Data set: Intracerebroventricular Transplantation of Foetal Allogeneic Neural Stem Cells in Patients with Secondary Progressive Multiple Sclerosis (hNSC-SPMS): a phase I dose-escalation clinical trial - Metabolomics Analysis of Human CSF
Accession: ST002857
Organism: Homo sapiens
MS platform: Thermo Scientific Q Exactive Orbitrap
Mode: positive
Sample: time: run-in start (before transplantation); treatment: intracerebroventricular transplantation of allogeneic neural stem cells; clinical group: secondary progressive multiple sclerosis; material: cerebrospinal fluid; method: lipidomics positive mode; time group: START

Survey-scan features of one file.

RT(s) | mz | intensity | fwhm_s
83 | 201.0971 | 3.3e4 | 11
83 | 261.1545 | 2.5e4 | 6
84 | 301.1406 | 1.4e5 | 10
84 | 191.1065 | 1.0e5 | 34
84 | 177.0434 | 8.4e4 | 82
84 | 205.0859 | 8.2e4 | 20
84 | 221.0869 | 4.1e4 | 13
84 | 305.1091 | 4.1e4 | 15
84 | 157.0971 | 3.4e4 | 10
85 | 179.0763 | 4.1e4 | 14
85 | 200.0229 | 3.6e4 | 15
85 | 160.0454 | 3.2e4 | 9
87 | 350.3052 | 7.7e4 | 16
87 | 479.3193 | 6.2e4 | 28
87 | 286.0784 | 4.8e4 | 15
87 | 278.2477 | 4.4e4 | 14
87 | 313.2736 | 3.3e4 | 15
87 | 416.2144 | 2.9e4 | 13
88 | 209.1169 | 2.5e5 | 40
88 | 521.1178 | 2.2e5 | 5
88 | 561.1100 | 2.0e5 | 6
88 | 447.0989 | 1.8e5 | 10
88 | 487.0927 | 1.5e5 | 10
88 | 597.1805 | 1.3e5 | 5
88 | 577.0840 | 9.9e4 | 5
88 | 522.3551 | 9.0e4 | 5
88 | 465.1096 | 7.1e4 | 5
88 | 503.0660 | 4.6e4 | 5
88 | 283.2628 | 4.1e4 | 13
88 | 368.3157 | 4.0e4 | 25
88 | 139.1229 | 3.6e4 | 19
88 | 418.2217 | 3.1e4 | 14
88 | 485.2725 | 3.1e4 | 15
88 | 503.1064 | 3.0e4 | 10
89 | 618.1005 | 2.4e5 | 6
89 | 385.2432 | 1.7e5 | 5
89 | 303.2526 | 1.4e5 | 4
89 | 297.2034 | 8.5e4 | 4
89 | 348.2890 | 7.6e4 | 15
89 | 596.2023 | 5.9e4 | 60
89 | 442.3636 | 5.1e4 | 11
89 | 377.1957 | 4.7e4 | 33
89 | 426.3685 | 4.5e4 | 14
89 | 441.2245 | 4.2e4 | 16
89 | 206.1751 | 3.9e4 | 60
89 | 184.1332 | 3.0e4 | 14
90 | 376.3183 | 1.4e5 | 6
92 | 143.0551 | 8.9e4 | 106
92 | 634.1506 | 8.4e4 | 10
93 | 507.0955 | 3.0e5 | 7
93 | 186.0793 | 2.7e5 | 98
93 | 546.1210 | 2.2e5 | 4
93 | 253.0160 | 2.0e5 | 7
93 | 345.0672 | 1.6e5 | 10
93 | 401.0753 | 1.6e5 | 12
93 | 509.0925 | 1.4e5 | 7
93 | 290.0584 | 1.3e5 | 11
93 | 235.1178 | 1.3e5 | 10
93 | 345.1021 | 1.3e5 | 7
93 | 523.0681 | 1.2e5 | 7
93 | 538.1982 | 1.2e5 | 6
93 | 361.0251 | 1.2e5 | 11
93 | 497.1701 | 1.1e5 | 9
93 | 147.0625 | 1.1e5 | 6
93 | 633.1514 | 1.0e5 | 9
93 | 268.0341 | 8.2e4 | 5
93 | 512.1833 | 6.5e4 | 16
94 | 288.0783 | 3.1e5 | 10
94 | 193.0501 | 3.1e5 | 6
94 | 230.9806 | 3.0e5 | 9
94 | 133.0131 | 3.0e5 | 6
94 | 252.0347 | 3.0e5 | 9
94 | 303.0546 | 2.9e5 | 9
94 | 170.0341 | 2.8e5 | 6
94 | 308.0256 | 2.7e5 | 7
94 | 152.0235 | 2.7e5 | 7
94 | 153.0032 | 2.6e5 | 7
94 | 194.0299 | 2.5e5 | 7
94 | 177.1254 | 2.4e5 | 9
94 | 270.0678 | 2.4e5 | 6
94 | 359.0627 | 2.4e5 | 7
94 | 192.9795 | 2.3e5 | 9
94 | 230.9980 | 2.3e5 | 10
94 | 253.9963 | 2.1e5 | 5
94 | 271.0654 | 2.0e5 | 9
94 | 289.0757 | 2.0e5 | 9
94 | 125.1003 | 1.9e5 | 7
94 | 134.6395 | 1.9e5 | 10
94 | 254.0140 | 1.8e5 | 7
94 | 194.0704 | 1.5e5 | 7
94 | 267.9977 | 1.5e5 | 6
94 | 208.0398 | 1.4e5 | 9
94 | 248.9877 | 1.4e5 | 9
94 | 438.6138 | 1.3e5 | 6
94 | 344.0874 | 1.3e5 | 10
94 | 291.0378 | 1.2e5 | 6
94 | 291.0559 | 1.2e5 | 7
94 | 327.0560 | 1.2e5 | 10
94 | 178.4753 | 1.2e5 | 6
94 | 234.0066 | 1.1e5 | 7
94 | 308.1160 | 1.1e5 | 13
94 | 247.0118 | 1.0e5 | 7
94 | 269.9774 | 9.9e4 | 5
94 | 206.0440 | 9.6e4 | 7
94 | 401.1659 | 7.6e4 | 6
94 | 177.1017 | 7.4e4 | 5
94 | 218.0700 | 6.4e4 | 67
94 | 254.1273 | 6.2e4 | 9
95 | 268.0886 | 1.9e5 | 7
95 | 255.1076 | 1.6e5 | 15
95 | 339.2889 | 1.3e5 | 16
95 | 327.1469 | 1.1e5 | 10
95 | 295.1754 | 1.0e5 | 11
95 | 434.0637 | 9.5e4 | 6
95 | 272.0477 | 9.4e4 | 7
95 | 382.1347 | 8.3e4 | 6
95 | 286.0088 | 8.1e4 | 7
95 | 670.2421 | 7.8e4 | 16
95 | 298.2737 | 7.4e4 | 11
95 | 139.9878 | 6.1e4 | 67
97 | 357.2998 | 3.1e5 | 13
97 | 410.3738 | 2.8e5 | 9
97 | 357.0498 | 2.7e5 | 11
97 | 382.0438 | 1.9e5 | 11
97 | 265.0185 | 1.8e5 | 7
97 | 415.0877 | 1.7e5 | 16
97 | 397.2926 | 1.5e5 | 13
97 | 473.0811 | 1.4e5 | 9
97 | 431.3477 | 1.3e5 | 12
97 | 374.3020 | 1.3e5 | 9
97 | 489.0581 | 8.5e4 | 6
97 | 329.0354 | 7.9e4 | 7
97 | 326.9652 | 6.7e4 | 7
97 | 245.2261 | 6.5e4 | 10
97 | 342.9978 | 6.1e4 | 9
97 | 187.1440 | 4.9e4 | 85
98 | 448.1847 | 1.7e5 | 5
98 | 238.0780 | 1.5e5 | 5
98 | 435.0544 | 1.5e5 | 7
98 | 390.3207 | 1.5e5 | 12
98 | 533.1388 | 1.3e5 | 6
98 | 466.1042 | 1.2e5 | 5
98 | 411.2503 | 8.8e4 | 13
98 | 437.2723 | 7.1e4 | 25
98 | 267.0685 | 6.1e4 | 5
98 | 361.1017 | 5.5e4 | 43
99 | 373.2943 | 2.8e5 | 13
99 | 589.3266 | 2.0e5 | 4
99 | 669.2206 | 1.3e5 | 82
99 | 704.2112 | 1.2e5 | 47
99 | 450.0784 | 1.1e5 | 12
99 | 167.0484 | 9.5e4 | 14
99 | 471.0599 | 9.2e4 | 6
99 | 448.0996 | 8.0e4 | 9
99 | 482.1361 | 7.9e4 | 7
100 | 161.0658 | 1.7e5 | 99
100 | 170.1175 | 1.3e5 | 99
100 | 303.0775 | 4.5e4 | 7
100 | 346.1256 | 4.3e4 | 6
103 | 387.3101 | 2.1e5 | 5
103 | 613.1459 | 8.6e4 | 5
103 | 337.0750 | 8.5e4 | 12
103 | 670.2184 | 5.8e4 | 9
103 | 338.3415 | 4.0e4 | 7
104 | 635.1288 | 2.3e5 | 5
104 | 595.1364 | 1.5e5 | 6
104 | 651.1022 | 1.3e5 | 5
104 | 239.1488 | 3.8e4 | 7
105 | 542.1026 | 8.8e4 | 7
105 | 299.2576 | 7.8e4 | 11
105 | 367.0703 | 5.4e4 | 7
105 | 389.0149 | 4.5e4 | 6
105 | 344.9843 | 4.4e4 | 7
105 | 284.2949 | 4.4e4 | 7
105 | 201.0628 | 4.3e4 | 12
105 | 467.2616 | 3.6e4 | 6
106 | 496.3400 | 1.5e5 | 10
106 | 597.1807 | 1.1e5 | 9
106 | 561.1103 | 9.4e4 | 7
106 | 525.1793 | 4.6e4 | 6
108 | 521.1177 | 2.8e5 | 11
108 | 265.2521 | 1.6e5 | 7
108 | 228.2320 | 8.1e4 | 6
108 | 523.1159 | 7.3e4 | 11
108 | 218.1063 | 4.0e4 | 10
108 | 158.0488 | 3.5e4 | 7
109 | 207.0262 | 1.9e5 | 4
109 | 268.9969 | 1.4e5 | 14
109 | 139.1228 | 4.6e4 | 14
110 | 536.1654 | 3.1e5 | 5
110 | 522.3554 | 1.5e5 | 6
110 | 133.0128 | 1.3e5 | 10
110 | 325.0223 | 1.2e5 | 14
110 | 208.0356 | 1.0e5 | 13
110 | 228.1594 | 8.6e4 | 88
110 | 148.0650 | 8.3e4 | 10
110 | 155.1541 | 7.4e4 | 39
110 | 169.1697 | 5.5e4 | 17
110 | 167.1541 | 4.9e4 | 12
111 | 422.1335 | 2.1e5 | 7
